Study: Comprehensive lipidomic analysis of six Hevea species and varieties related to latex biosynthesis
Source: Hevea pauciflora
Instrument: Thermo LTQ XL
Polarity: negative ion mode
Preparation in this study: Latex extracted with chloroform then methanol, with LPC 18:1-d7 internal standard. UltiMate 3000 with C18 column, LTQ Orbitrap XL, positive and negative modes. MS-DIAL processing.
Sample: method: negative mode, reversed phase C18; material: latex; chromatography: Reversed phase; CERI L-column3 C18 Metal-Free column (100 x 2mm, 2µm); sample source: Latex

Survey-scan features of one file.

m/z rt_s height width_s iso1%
729.2 822 2.9e3 13 -
485.3 822 4.2e3 16 -
1146.0 823 2.4e3 35 -
789.2 828 4.7e3 63 -
477.2 828 3.8e3 66 -
653.5 830 3.3e3 15 -
805.2 830 3.1e3 7 -
233.1 833 6.8e3 15 -
485.3 833 4.8e3 24 -
713.2 835 2.5e4 154 -
1146.0 839 2.8e3 138 -
249.1 840 1.3e4 11 -
443.2 840 7.6e3 14 -
233.1 840 5.4e3 4 -
233.2 848 6.0e3 38 -
715.2 850 3.8e3 14 -
250.1 850 2.3e3 9 -
713.2 851 2.5e4 86 -
805.2 852 2.6e3 11 -
789.2 854 5.5e3 75 -
485.3 856 4.0e3 23 -
1122.3 856 2.8e3 54 -
783.5 857 8.7e3 16 61
735.2 862 2.5e3 34 -
987.6 864 4.3e3 11 -
790.2 868 2.8e3 19 -
1033.6 868 2.2e3 13 -
662.5 870 6.6e3 13 -
477.2 870 3.3e3 14 -
250.1 872 3.1e3 24 -
697.5 872 3.2e3 14 -
485.3 874 3.4e3 19 -
250.1 879 2.3e3 36 -
249.1 887 1.6e4 61 -
233.2 887 6.2e3 89 -
543.1 888 5.5e3 66 -
621.4 890 1.1e4 14 -
961.6 894 2.6e4 15 69
915.6 894 1.8e4 15 66
978.6 894 1.4e4 15 63
951.6 894 1.3e4 15 72
611.4 894 9.7e3 14 -
685.2 902 3.6e3 75 -
1122.3 904 2.3e3 50 -
638.2 909 3.0e3 17 -
641.1 912 9.3e3 105 -
805.2 914 3.6e3 16 -
882.2 916 1.9e3 15 -
1106.1 918 3.1e3 197 -
593.2 923 8.8e3 15 -
517.1 923 3.0e3 13 -
249.2 925 1.3e4 24 -
1262.7 926 2.2e3 46 -
805.2 934 3.5e3 22 -
517.1 935 2.7e3 25 -
250.1 935 2.4e3 23 -
642.1 937 2.5e3 11 -
1041.6 943 4.4e4 14 64
1058.6 943 8.3e3 12 61
1031.6 943 8.1e3 12 69
1109.6 943 7.5e3 12 -
485.2 949 4.1e3 14 -
881.2 951 3.3e3 46 -
485.3 955 3.2e3 13 -
503.1 955 2.0e3 12 -
806.2 958 2.4e3 13 -
543.1 962 6.5e3 64 -
1122.3 962 2.6e3 71 -
715.2 965 3.9e3 96 -
655.4 967 3.5e3 10 -
249.1 968 1.6e4 70 -
1013.6 969 5.6e3 12 -
805.2 973 3.6e3 57 -
685.2 978 3.7e3 54 -
758.5 983 3.9e3 6 -
250.1 984 2.2e3 15 -
1135.7 986 6.3e3 12 -
748.5 986 2.9e3 11 -
791.5 989 3.8e3 16 -
1136.7 992 5.6e3 11 -
641.1 994 8.6e3 38 -
1119.7 994 6.8e3 13 65
880.4 1002 1.6e3 18 -
985.6 1002 4.5e3 13 70
249.1 1004 1.5e4 18 -
485.3 1005 3.7e3 42 -
387.0 1005 1.8e3 14 -
501.1 1013 1.2e4 365 -
485.3 1015 3.8e3 27 -
1189.8 1016 3.3e3 11 -
1262.7 1017 2.4e3 39 -
594.2 1019 5.2e3 189 -
728.6 1019 3.7e3 9 -
383.4 1019 1.3e4 11 -
585.3 1027 1.5e4 13 44
1015.6 1027 5.9e3 16 94
1174.7 1027 2.4e3 13 -
1122.3 1035 3.1e3 93 -
793.5 1038 6.2e3 26 -
1254.8 1042 2.2e4 15 77
915.6 1042 1.7e4 14 41
961.6 1042 1.7e4 15 51
1227.7 1042 1.4e4 15 74
1191.8 1042 7.7e3 15 80
969.6 1042 5.8e3 15 -
517.1 1042 3.1e3 34 -
485.3 1053 4.2e3 36 -
1004.6 1053 3.3e3 10 -
987.6 1056 1.6e4 11 55
805.2 1056 3.7e3 38 67
715.2 1064 3.3e3 52 -
786.6 1067 1.8e4 18 45
803.6 1067 9.0e3 15 -
776.5 1067 8.3e3 18 59
740.6 1067 8.2e3 18 -
854.6 1067 3.7e3 18 -
642.1 1075 2.7e3 22 -
1106.1 1078 3.1e3 153 -
641.1 1082 8.1e3 38 -
882.2 1087 2.3e3 21 -
1017.6 1093 8.1e3 14 55
250.2 1098 2.6e3 22 -
963.6 1105 7.7e3 13 -
685.2 1105 3.6e3 137 -
642.1 1105 2.5e3 30 -
1146.0 1105 2.4e3 152 -
795.6 1107 4.6e3 43 -
1173.8 1111 1.6e4 17 77
979.6 1122 4.7e3 24 53
1175.8 1126 1.2e5 16 83
1221.8 1126 9.7e4 16 89
1211.8 1126 4.4e4 16 69
1238.8 1126 4.2e4 16 -
989.6 1126 2.3e4 20 61
1240.8 1126 1.6e4 16 -
233.2 1126 5.2e3 89 -
1006.6 1126 4.1e3 24 -
249.1 1143 1.3e4 17 -
699.5 1143 3.8e3 30 -
1262.7 1143 2.7e3 76 -
638.2 1150 1.8e3 34 -
233.2 1158 7.3e3 106 -
789.2 1161 1.8e4 112 -
642.1 1161 3.5e3 17 -
544.1 1163 1.7e3 17 -
250.1 1165 2.8e3 39 -
517.1 1167 3.1e3 124 -
713.2 1170 2.2e4 239 -
667.5 1173 4.6e3 15 -
882.2 1173 4.0e3 48 -
806.2 1173 3.9e3 85 -
641.1 1174 8.5e3 467 -
991.7 1178 1.7e4 15 48
250.2 1178 2.5e3 36 -
1146.0 1182 3.1e3 42 -
1106.1 1186 2.6e3 148 -
485.3 1190 5.6e3 159 -
642.1 1192 2.5e3 18 -
860.6 1198 7.7e3 15 -
850.6 1198 4.2e3 13 -
425.1 1205 4.2e3 107 -
249.1 1209 1.6e4 161 -
593.2 1209 1.2e4 321 -
502.1 1212 4.7e3 43 -
681.5 1212 2.3e3 23 -
1059.7 1215 9.2e3 18 64
250.1 1218 2.2e3 39 -
501.1 1221 1.3e4 113 -
805.2 1221 6.7e3 97 -
842.6 1228 3.4e3 15 -
874.6 1230 4.6e3 11 -
1122.3 1232 3.0e3 76 -
695.5 1250 5.4e3 23 -
735.2 1250 1.8e3 20 -
250.2 1250 2.7e3 22 -
789.2 1255 2.1e4 100 -
1262.7 1255 2.3e3 44 -
212.6 1255 1.4e3 40 -
888.7 1270 2.0e4 17 62
878.6 1270 1.2e4 17 42
905.7 1270 1.1e4 17 -
842.7 1270 9.7e3 13 -
956.7 1270 6.4e3 13 32
425.1 1274 4.4e3 110 -
642.1 1278 3.6e3 69 -
1146.0 1278 2.9e3 19 -
250.2 1282 2.6e3 22 -
517.1 1286 3.0e3 73 -
543.1 1290 5.1e3 88 -
870.7 1293 1.1e4 17 47
887.7 1293 4.1e3 13 -
860.6 1300 5.0e3 12 -
902.7 1302 4.7e3 15 -
1001.3 1307 2.7e3 38 -
697.2 1307 2.0e3 22 -
593.2 1309 1.2e4 97 -
952.7 1318 4.3e3 9 -
517.1 1322 4.0e3 26 -
880.4 1322 1.9e3 81 -
249.1 1329 1.6e4 31 -
